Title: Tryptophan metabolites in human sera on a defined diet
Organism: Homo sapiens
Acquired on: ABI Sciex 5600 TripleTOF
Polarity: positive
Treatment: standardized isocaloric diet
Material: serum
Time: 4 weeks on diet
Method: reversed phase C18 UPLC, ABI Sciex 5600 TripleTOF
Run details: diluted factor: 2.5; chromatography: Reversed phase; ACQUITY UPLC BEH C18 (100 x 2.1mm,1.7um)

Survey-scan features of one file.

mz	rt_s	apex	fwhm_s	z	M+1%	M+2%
112.087	331	1.2e2	16	-	-	-
370.398	331	1.1e2	18	-	-	-
180.119	331	1.0e2	25	-	-	-
371.147	331	9.7e1	30	-	-	-
215.114	331	7.4e1	16	-	-	-
132.973	331	6.4e1	25	-	-	-
131.942	331	5.8e1	23	-	-	-
267.152	334	1.8e2	21	-	-	-
355.150	334	9.1e1	16	-	-	-
392.336	334	8.3e1	21	-	-	-
221.177	334	7.6e1	44	-	-	-
367.346	334	6.8e1	18	-	-	-
162.013	334	5.3e1	30	-	-	-
107.094	336	7.6e2	7	-	-	-
270.309	336	1.1e2	48	-	-	-
207.124	336	7.2e1	23	-	-	-
185.003	336	6.0e1	25	-	-	-
100.120	336	5.7e1	25	-	-	-
149.074	338	2.1e2	9	-	-	-
303.176	338	9.1e1	16	-	-	-
257.164	340	9.6e1	30	-	-	-
199.190	340	8.4e1	11	-	-	-
111.127	340	7.0e1	23	-	-	-
178.141	340	6.1e1	48	-	-	-
169.103	343	6.6e2	9	-	-	-
123.092	343	4.3e2	9	-	-	-
140.083	343	1.8e2	51	-	-	-
371.359	343	1.6e2	16	-	-	-
279.191	343	1.4e2	51	-	-	-
327.114	343	9.7e1	18	-	-	-
150.042	343	9.3e1	25	-	-	-
121.038	343	8.7e1	18	-	-	-
191.125	343	8.1e1	16	-	-	-
146.947	343	7.4e1	34	-	-	-
237.968	343	5.9e1	23	-	-	-
271.146	345	5.6e2	18	-	-	-
148.947	345	7.3e1	28	-	-	-
126.105	345	4.8e1	23	-	-	-
196.154	347	2.3e2	9	-	-	-
171.099	347	1.8e2	14	-	-	-
200.096	347	1.6e2	23	-	-	-
191.956	347	9.8e1	11	-	-	-
101.068	347	9.1e1	14	-	-	-
259.180	350	2.3e2	23	-	-	-
116.938	350	7.0e1	18	-	-	-
333.229	352	5.8e2	14	-	-	-
151.090	352	3.9e2	14	-	-	-
169.105	352	2.8e2	12	-	-	-
223.121	352	2.1e2	23	-	-	-
133.942	352	1.0e2	21	-	-	-
114.068	352	9.5e1	21	-	-	-
174.131	352	7.4e1	23	-	-	-
151.938	352	6.6e1	16	-	-	-
225.937	352	3.7e1	9	-	-	-
149.037	354	4.3e2	18	-	-	-
209.148	354	2.6e2	18	-	-	-
123.091	354	2.2e2	9	-	-	-
367.341	354	7.7e1	16	-	-	-
153.073	354	6.2e1	30	-	-	-
253.208	354	6.0e1	21	-	-	-
83.056	354	5.9e1	34	-	-	-
393.344	354	5.3e1	14	-	-	-
102.963	354	5.1e1	18	-	-	-
190.953	357	3.7e2	41	-	-	-
255.149	357	3.5e2	21	-	-	-
341.134	357	2.8e2	11	-	-	-
139.087	357	2.7e2	9	-	-	-
69.998	357	2.6e2	62	-	-	-
114.101	357	2.5e2	16	-	-	-
193.105	357	2.3e2	21	-	-	-
131.980	357	2.2e2	28	-	-	-
237.196	357	2.0e2	25	-	-	-
237.136	357	1.5e2	14	-	-	-
87.951	357	1.5e2	39	-	-	-
154.982	357	1.5e2	71	-	-	-
111.054	357	1.5e2	14	-	-	-
116.985	357	1.3e2	28	-	-	-
146.071	357	1.3e2	14	-	-	-
383.341	357	1.2e2	60	-	-	-
177.108	357	1.1e2	18	-	-	-
130.098	357	1.0e2	76	-	-	-
144.973	357	9.7e1	18	-	-	-
184.904	357	9.5e1	46	-	-	-
273.161	357	9.1e1	25	-	-	-
105.079	357	8.7e1	32	-	-	-
150.143	357	8.6e1	12	-	-	-
79.059	357	7.1e1	28	-	-	-
238.137	357	6.2e1	18	-	-	-
166.103	359	5.1e2	9	-	-	-
55.011	359	3.0e2	60	-	-	-
185.136	359	1.5e2	32	-	-	-
303.920	359	1.1e2	48	-	-	-
262.886	359	9.8e1	44	-	-	-
100.940	359	7.4e1	46	-	-	-
123.127	359	5.9e1	28	-	-	-
113.069	359	5.9e1	18	-	-	-
196.933	359	5.7e1	23	-	-	-
135.128	359	4.6e1	25	-	-	-
95.057	359	4.3e1	44	-	-	-
219.199	361	4.1e2	60	-	-	-
111.090	361	3.6e2	11	-	-	-
313.180	361	3.4e2	11	-	-	-
267.158	361	3.1e2	25	-	-	-
369.397	361	2.7e2	14	-	-	-
172.996	361	2.5e2	11	-	-	-
261.160	361	2.2e2	18	-	-	-
199.115	361	2.0e2	14	-	-	-
86.103	361	1.7e2	9	-	-	-
140.001	361	1.7e2	25	-	-	-
84.050	361	1.6e2	16	-	-	-
223.932	361	1.4e2	23	-	-	-
83.092	361	1.4e2	18	-	-	-
465.501	361	1.4e2	23	-	-	-
101.948	361	1.2e2	11	-	-	-
198.100	361	1.1e2	16	-	-	-
163.127	361	9.6e1	14	-	-	-
133.113	361	9.3e1	23	-	-	-
118.949	361	7.6e1	18	-	-	-
129.984	361	7.3e1	53	-	-	-
212.904	361	7.0e1	14	-	-	-
212.150	363	8.0e2	9	-	-	-
119.097	363	2.4e2	18	-	-	-
97.072	363	1.5e2	16	-	-	-
413.317	363	9.8e1	18	-	-	-
75.049	363	5.1e1	37	-	-	-
146.946	363	4.3e1	18	-	-	-
197.139	366	2.1e2	14	-	-	-
179.125	366	1.4e2	34	-	-	-
131.130	366	1.0e2	14	-	-	-
151.125	366	8.3e1	32	-	-	-
74.942	366	7.1e1	46	-	-	-
158.170	366	5.8e1	28	-	-	-
67.058	368	2.6e2	18	-	-	-
127.124	368	2.3e2	14	-	-	-
111.972	368	6.8e1	62	-	-	-
197.935	368	6.3e1	18	-	-	-
162.013	368	4.9e1	28	-	-	-
202.135	370	4.3e2	7	-	-	-
242.135	370	2.7e2	9	-	-	-
82.020	370	6.3e1	60	-	-	-
178.105	373	3.5e2	12	-	-	-
83.946	373	6.6e1	51	-	-	-
72.085	373	5.3e1	37	-	-	-
236.194	375	6.1e2	41	-	-	-
125.108	375	5.4e2	14	-	-	-
335.166	375	5.1e2	9	-	-	-
126.976	375	4.5e2	122	-	-	-
218.048	375	4.4e2	18	-	-	-
303.214	375	3.8e2	18	-	-	-
139.089	375	3.7e2	14	-	-	-
391.331	375	3.3e2	34	-	-	-
234.008	375	2.7e2	14	-	-	-
94.973	375	2.6e2	55	-	-	-
129.081	375	2.5e2	9	-	-	-
140.083	375	2.4e2	18	-	-	-
175.995	375	2.4e2	28	-	-	-
275.922	375	2.1e2	28	-	-	-
107.095	375	1.9e2	21	-	-	-
207.121	375	1.9e2	16	-	-	-
155.019	375	1.9e2	11	-	-	-
186.133	375	1.8e2	18	-	-	-
209.104	375	1.8e2	23	-	-	-
182.981	375	1.7e2	46	-	-	-
225.984	375	1.7e2	30	-	-	-
137.076	375	1.4e2	16	-	-	-
383.341	375	1.3e2	9	-	-	-
235.197	375	1.3e2	16	-	-	-
211.131	375	1.2e2	18	-	-	-
121.075	375	1.2e2	14	-	-	-
124.051	375	1.2e2	21	-	-	-
349.227	375	1.1e2	14	-	-	-
102.021	375	1.1e2	18	-	-	-
218.953	375	1.0e2	32	-	-	-
186.169	375	9.8e1	32	-	-	-
184.121	375	9.7e1	16	-	-	-
141.081	375	9.4e1	18	-	-	-
132.113	375	7.0e1	18	-	-	-
217.883	375	6.9e1	23	-	-	-
377.262	377	6.1e2	14	-	-	-
171.118	377	3.0e2	37	-	-	-
358.244	377	1.2e2	25	-	-	-
120.092	377	1.1e2	18	-	-	-
104.017	377	1.0e2	74	-	-	-
281.229	377	9.9e1	18	-	-	-
113.973	380	6.0e2	41	-	-	-
272.066	380	4.6e2	12	-	-	-
141.972	380	4.3e2	41	-	-	-
125.072	380	4.2e2	14	-	-	-
234.119	380	3.1e2	14	-	-	-
84.966	380	3.0e2	41	-	-	-
132.078	380	3.0e2	18	-	-	-
155.098	380	2.8e2	7	-	-	-
313.097	380	2.6e2	12	-	-	-
84.003	380	2.5e2	41	-	-	-
127.051	380	2.5e2	18	-	-	-
122.976	380	2.5e2	14	-	-	-
97.976	380	2.4e2	23	-	-	-
100.084	380	2.1e2	11	-	-	-
122.092	380	2.0e2	11	-	-	-
187.079	380	1.9e2	37	-	-	-
172.010	380	1.8e2	14	-	-	-
351.345	380	1.7e2	14	-	-	-
185.109	380	1.6e2	16	-	-	-
73.950	380	1.6e2	23	-	-	-
135.057	380	1.5e2	39	-	-	-
98.068	380	1.5e2	14	-	-	-
133.041	380	1.4e2	14	-	-	-
125.997	380	1.3e2	32	-	-	-
309.167	380	1.3e2	16	-	-	-
245.099	380	1.2e2	23	-	-	-
84.088	380	1.0e2	21	-	-	-
131.963	380	8.5e1	14	-	-	-
128.084	382	9.9e1	11	-	-	-
75.950	382	4.8e1	44	-	-	-
153.039	384	6.8e2	11	-	-	-
130.078	384	6.0e2	14	-	-	-
175.053	384	2.9e2	11	-	-	-
163.092	384	1.9e2	18	-	-	-
153.142	384	1.8e2	18	-	-	-
235.196	384	1.8e2	30	-	-	-
367.343	384	1.6e2	16	-	-	-
240.120	384	1.5e2	34	-	-	-
221.104	384	1.4e2	9	-	-	-
167.124	384	1.3e2	44	-	-	-
355.115	384	1.2e2	28	-	-	-
158.097	384	1.1e2	37	-	-	-
181.141	384	1.1e2	14	-	-	-
179.125	386	4.8e2	14	-	-	-
151.127	386	4.3e2	18	-	-	-
138.068	386	1.2e2	37	-	-	-
103.964	386	7.7e1	21	-	-	-
211.154	391	3.9e2	12	-	-	-
153.106	391	3.4e2	23	-	-	-
171.014	391	2.0e2	16	-	-	-
134.083	391	9.6e1	32	-	-	-
135.129	391	9.0e1	30	-	-	-
186.004	391	4.5e1	16	-	-	-
87.051	393	4.5e2	9	-	-	-
141.003	393	2.2e2	18	-	-	-
243.910	393	1.6e2	7	-	-	-
104.078	393	1.6e2	18	-	-	-
144.079	393	1.5e2	62	-	-	-
154.107	393	1.3e2	25	-	-	-
132.016	393	1.2e2	21	-	-	-
227.154	396	1.8e2	18	-	-	-
317.195	396	1.2e2	23	-	-	-
251.156	396	1.2e2	23	-	-	-
275.920	396	1.0e2	14	-	-	-
210.960	396	4.6e1	18	-	-	-
148.948	396	4.2e1	18	-	-	-
335.166	398	4.6e2	14	1	28	-
149.073	398	1.7e2	7	-	-	-
239.262	398	1.6e2	9	-	-	-
178.141	398	1.4e2	16	-	-	-
209.139	398	1.3e2	25	-	-	-
221.141	398	1.3e2	32	-	-	-
155.094	398	1.3e2	12	-	-	-
258.916	398	1.3e2	21	-	-	-
166.103	398	1.1e2	14	-	-	-
107.058	398	8.9e1	34	-	-	-
185.005	398	7.7e1	18	-	-	-
111.976	398	7.4e1	25	-	-	-
215.150	400	2.0e2	18	-	-	-
113.069	400	1.3e2	32	-	-	-
218.132	400	8.8e1	14	-	-	-
223.158	400	5.9e1	23	-	-	-
170.098	400	4.8e1	18	-	-	-
167.123	403	4.1e2	9	-	-	-
421.294	403	3.8e2	9	-	-	-
109.110	403	3.1e2	11	-	-	-
339.310	403	3.0e2	18	-	-	-
267.152	403	2.7e2	18	-	-	-
391.334	403	2.7e2	16	-	-	-
193.105	403	2.3e2	14	-	-	-
193.143	403	1.9e2	41	-	-	-
207.125	403	1.7e2	14	-	-	-
221.176	403	1.5e2	28	-	-	-
392.336	403	1.4e2	14	-	-	-
265.135	403	1.0e2	23	-	-	-
270.311	403	8.5e1	21	-	-	-
347.247	405	6.6e2	18	-	-	-
146.074	405	4.2e2	9	-	-	-
181.104	405	3.7e2	16	-	-	-
53.017	405	2.8e2	64	-	-	-
221.103	405	2.6e2	11	-	-	-
109.074	405	1.4e2	9	-	-	-
135.093	405	1.1e2	41	-	-	-
56.052	405	1.0e2	21	-	-	-
195.088	405	9.6e1	28	-	-	-
85.001	405	7.6e1	99	-	-	-
72.086	405	4.3e1	23	-	-	-
56.015	405	4.2e1	23	-	-	-
175.053	407	6.2e2	16	-	-	-
226.042	407	5.9e2	9	-	-	-
208.155	407	2.9e2	16	-	-	-
215.047	407	2.7e2	7	-	-	-
327.120	407	2.7e2	7	-	-	-
187.080	407	2.4e2	14	-	-	-
188.072	407	2.3e2	14	-	-	-
156.118	407	2.3e2	16	-	-	-
123.067	407	2.3e2	11	-	-	-
119.097	407	2.2e2	14	-	-	-
271.187	407	2.1e2	23	-	-	-
158.133	407	2.1e2	9	-	-	-
137.109	407	2.0e2	14	-	-	-
249.141	407	1.7e2	37	-	-	-
165.075	407	1.6e2	25	-	-	-
209.103	407	1.6e2	18	-	-	-
195.141	407	1.5e2	18	-	-	-
268.136	407	1.5e2	14	-	-	-
182.983	407	1.5e2	18	-	-	-
113.044	407	1.4e2	62	-	-	-
143.950	407	1.3e2	16	-	-	-
141.997	407	1.0e2	25	-	-	-
196.909	407	9.5e1	32	-	-	-
124.051	407	8.9e1	41	-	-	-
102.962	407	8.6e1	21	-	-	-
139.052	407	8.4e1	25	-	-	-
118.950	407	8.3e1	32	-	-	-
169.139	407	8.2e1	14	-	-	-
123.128	407	6.5e1	28	-	-	-
305.193	407	5.9e1	32	-	-	-
163.957	407	5.4e1	23	-	-	-
155.122	409	3.6e2	14	-	-	-
168.082	409	5.6e1	16	-	-	-
165.988	412	3.3e2	9	-	-	-
121.111	412	2.4e2	9	-	-	-
93.077	412	1.5e2	18	-	-	-
185.138	412	1.4e2	14	-	-	-
184.981	412	9.2e1	16	-	-	-
289.041	412	8.7e1	12	-	-	-
82.019	412	6.1e1	7	-	-	-
197.098	419	1.0e2	25	-	-	-
251.217	421	1.5e2	18	-	-	-
132.975	421	9.8e1	23	-	-	-
214.138	421	8.7e1	18	-	-	-
172.116	421	7.2e1	28	-	-	-
149.059	423	2.3e2	9	-	-	-
241.097	423	1.6e2	16	-	-	-
101.972	423	1.4e2	21	-	-	-
113.117	423	7.5e1	23	-	-	-
152.085	423	7.1e1	25	-	-	-
105.964	423	6.4e1	21	-	-	-
230.167	423	6.1e1	16	-	-	-
166.106	423	5.9e1	23	-	-	-
153.070	423	5.4e1	11	-	-	-
247.923	423	5.1e1	18	-	-	-
87.050	423	4.5e1	14	-	-	-
74.943	423	4.2e1	32	-	-	-
195.933	426	5.1e2	23	-	-	-
267.152	426	3.7e2	16	-	-	-
235.021	426	3.4e2	11	-	-	-
153.143	426	2.9e2	11	-	-	-
194.137	426	2.7e2	21	-	-	-
391.330	426	2.6e2	14	-	-	-
274.199	426	2.3e2	14	-	-	-
215.112	426	2.3e2	14	-	-	-
157.982	426	2.3e2	39	-	-	-
140.082	426	2.2e2	14	-	-	-
123.065	426	1.9e2	32	-	-	-
135.130	426	1.9e2	11	-	-	-
172.009	426	1.9e2	11	-	-	-
285.167	426	1.7e2	14	-	-	-
158.018	426	1.6e2	14	-	-	-
166.102	426	1.6e2	18	-	-	-
186.242	426	1.5e2	14	-	-	-
141.002	426	1.5e2	28	-	-	-
181.142	426	1.5e2	11	-	-	-
371.362	426	1.4e2	23	-	-	-
155.097	426	1.3e2	32	-	-	-
249.137	426	1.3e2	9	-	-	-
99.958	426	1.3e2	18	-	-	-
81.059	426	1.3e2	14	-	-	-
133.943	426	1.1e2	30	-	-	-
211.118	426	1.0e2	11	-	-	-
181.951	426	1.0e2	9	-	-	-
158.137	426	9.9e1	21	-	-	-
185.107	426	9.1e1	14	-	-	-
169.108	426	8.5e1	11	-	-	-
255.261	426	8.0e1	16	-	-	-
223.932	426	7.5e1	11	-	-	-
235.121	426	7.3e1	11	-	-	-
135.939	426	6.8e1	9	-	-	-
116.937	426	6.3e1	34	-	-	-
176.994	426	6.1e1	23	-	-	-
103.963	426	6.1e1	23	-	-	-
229.168	428	2.3e2	74	-	-	-
223.120	428	9.3e1	28	-	-	-
158.098	428	6.7e1	14	-	-	-
137.078	428	6.5e1	30	-	-	-
108.971	428	5.7e1	11	-	-	-
170.112	428	5.4e1	18	-	-	-
184.117	428	5.4e1	23	-	-	-
132.091	430	7.0e2	7	-	-	-
319.167	430	5.7e2	14	-	-	-
241.133	430	3.6e2	21	-	-	-
219.198	430	3.4e2	80	-	-	-
159.979	430	3.1e2	21	-	-	-
369.295	430	2.8e2	14	-	-	-
131.980	430	2.6e2	16	-	-	-
